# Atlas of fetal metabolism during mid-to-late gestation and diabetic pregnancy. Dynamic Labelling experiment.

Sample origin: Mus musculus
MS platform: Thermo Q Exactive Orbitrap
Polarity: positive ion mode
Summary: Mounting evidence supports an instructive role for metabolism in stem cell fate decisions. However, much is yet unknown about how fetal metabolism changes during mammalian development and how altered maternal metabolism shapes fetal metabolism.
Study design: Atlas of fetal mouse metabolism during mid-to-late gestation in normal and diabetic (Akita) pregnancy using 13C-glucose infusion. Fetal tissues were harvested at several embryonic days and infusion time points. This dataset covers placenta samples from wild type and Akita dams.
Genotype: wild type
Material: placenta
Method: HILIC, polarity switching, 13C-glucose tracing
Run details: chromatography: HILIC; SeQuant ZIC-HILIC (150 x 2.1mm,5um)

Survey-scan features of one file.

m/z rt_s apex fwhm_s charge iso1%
235.0918 525 7.4e4 19 - -
315.0791 525 6.5e4 26 1 12
329.2005 525 4.9e4 13 - -
279.6855 525 3.6e4 19 2 33
239.0312 525 3.5e4 13 - -
126.0550 525 2.9e4 16 - -
123.0441 525 2.5e4 13 - -
212.0780 525 2.3e4 52 - -
278.0865 525 2.0e4 13 - -
438.2071 525 1.9e4 16 - -
124.0394 525 1.6e4 56 - -
272.0873 525 1.4e4 16 - -
259.0920 525 1.1e4 23 - -
256.2629 525 1.0e4 102 - -
190.0500 525 9.6e3 42 - -
153.1020 525 8.6e3 186 - -
206.0665 525 7.2e3 39 - -
519.1750 525 7.1e3 16 - -
155.0702 525 7.0e3 36 - -
297.1744 528 1.1e5 16 - -
273.1438 528 6.7e4 13 - -
147.1125 528 6.6e4 10 - -
234.1440 528 5.2e4 13 - -
312.1748 528 5.1e4 16 - -
331.1465 528 3.4e4 13 - -
189.1232 528 3.1e4 16 - -
569.0542 528 3.0e4 13 - -
294.1643 528 2.4e4 13 - -
314.1813 528 2.2e4 23 - -
277.1387 528 2.2e4 13 - -
279.1644 528 1.6e4 10 - -
225.1230 528 1.3e4 29 - -
439.2100 528 1.1e4 29 - -
84.0811 528 8.3e3 16 - -
218.1100 528 7.3e3 43 - -
212.1179 528 7.0e3 29 - -
193.0944 532 5.6e4 13 - -
261.1547 532 3.0e4 13 - -
522.2015 532 2.9e4 26 1 24
268.1025 532 2.7e4 23 - -
325.1120 532 2.5e4 29 - -
405.1984 532 2.5e4 23 - -
74.0970 532 2.3e4 29 - -
261.1203 532 1.9e4 23 - -
135.0764 532 5.9e3 39 - -
343.0114 535 1.1e5 16 - -
232.1401 535 1.0e5 16 - -
565.0823 535 1.0e5 13 - -
466.0195 535 8.7e4 16 - -
212.1054 535 8.3e4 62 - -
204.1340 535 6.3e4 16 - -
520.2523 535 6.0e4 19 1 32
587.0644 535 5.9e4 13 - -
706.1014 535 5.9e4 10 - -
730.2357 535 4.6e4 16 1 31
445.1637 535 3.9e4 16 - -
364.9932 535 3.7e4 20 - -
730.0456 535 3.5e4 13 - -
646.1940 535 3.1e4 16 - -
468.0277 535 2.6e4 16 - -
629.0201 535 1.9e4 13 - -
112.1089 535 1.7e4 33 - -
161.1283 535 1.6e4 19 - -
325.0914 535 1.5e4 16 - -
144.9928 535 1.4e4 49 - -
297.1569 535 1.3e4 55 - -
787.2109 535 1.3e4 13 - -
271.1429 535 9.6e3 16 - -
353.1921 535 9.4e3 23 - -
298.1597 535 8.1e3 13 - -
139.1117 535 7.7e3 45 - -
516.1134 535 7.0e3 16 - -
154.1224 535 5.9e3 23 - -
120.0237 535 5.6e3 29 - -
127.0754 535 5.2e3 20 - -
446.0454 538 9.7e4 16 - -
144.9820 538 6.9e4 384 - -
137.0457 538 5.8e4 16 - -
219.1337 538 4.4e4 20 - -
423.1816 538 4.4e4 39 - -
589.0261 538 4.0e4 13 - -
488.0015 538 3.1e4 16 - -
375.0951 538 3.1e4 20 - -
205.0349 538 3.0e4 20 - -
179.9820 538 2.7e4 20 - -
349.0536 538 2.7e4 13 - -
142.0205 538 2.3e4 13 - -
526.2722 538 2.0e4 19 - -
161.9925 538 1.8e4 20 - -
369.0072 538 1.7e4 39 - -
609.0472 538 1.6e4 13 - -
397.1469 538 1.4e4 16 - -
431.0902 538 1.3e4 16 - -
611.0090 538 1.1e4 16 - -
487.1637 538 7.9e3 26 - -
170.1288 538 6.9e3 46 - -
227.1023 538 5.2e3 29 - -
527.1570 542 7.6e4 26 1 20
220.0032 542 7.3e4 26 - -
217.0814 542 6.5e4 13 - -
